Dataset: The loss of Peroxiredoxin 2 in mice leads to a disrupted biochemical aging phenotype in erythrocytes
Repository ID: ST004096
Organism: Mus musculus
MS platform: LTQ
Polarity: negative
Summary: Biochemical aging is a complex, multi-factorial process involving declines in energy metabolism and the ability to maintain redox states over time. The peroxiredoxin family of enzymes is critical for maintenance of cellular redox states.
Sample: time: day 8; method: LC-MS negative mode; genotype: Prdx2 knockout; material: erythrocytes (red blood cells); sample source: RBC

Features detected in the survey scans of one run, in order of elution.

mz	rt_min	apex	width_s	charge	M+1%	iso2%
539.3	3.78	1.3e3	4	-	-	-
431.4	3.78	1.3e3	3	-	-	-
301.1	3.79	7.0e3	3	1	24	-
362.5	3.79	1.9e3	4	-	-	-
390.1	3.79	1.5e3	5	-	-	-
383.3	3.79	1.4e3	2	-	-	-
454.5	3.79	1.3e3	3	-	-	-
328.2	3.80	1.9e3	4	-	-	-
345.2	3.80	1.6e3	5	-	-	-
436.7	3.80	1.5e3	10	-	-	-
459.6	3.80	1.3e3	4	-	-	-
334.0	3.80	4.2e3	5	-	-	-
204.1	3.80	3.8e3	3	-	-	-
344.0	3.80	2.3e3	3	-	-	-
567.6	3.80	1.8e3	3	-	-	-
601.5	3.80	1.7e3	2	-	-	-
498.9	3.80	1.4e3	3	-	-	-
475.0	3.80	1.4e3	5	-	-	-
379.9	3.80	1.3e3	8	-	-	-
440.5	3.81	3.1e3	17	1	45	-
478.1	3.81	1.3e3	4	-	-	-
402.9	3.82	1.7e3	5	-	-	-
378.8	3.82	1.7e3	4	-	-	-
549.1	3.82	1.6e3	3	1	43	-
500.3	3.82	1.4e3	10	-	-	-
401.8	3.82	1.3e3	6	-	-	-
634.5	3.82	1.3e3	4	-	-	-
568.4	3.83	1.3e3	10	1	54	-
249.0	3.83	2.6e3	3	-	-	-
484.5	3.83	1.4e3	4	-	-	-
622.2	3.83	1.3e3	5	-	-	-
280.6	3.84	2.7e3	3	-	-	-
272.3	3.84	2.0e3	6	-	-	-
399.2	3.84	1.4e3	3	-	-	-
418.3	3.85	3.4e3	9	-	-	-
365.4	3.85	2.7e3	10	-	-	-
542.0	3.85	1.8e3	3	-	-	-
439.2	3.85	1.6e3	7	-	-	-
310.5	3.85	1.5e3	6	-	-	-
549.9	3.86	1.4e3	5	-	-	-
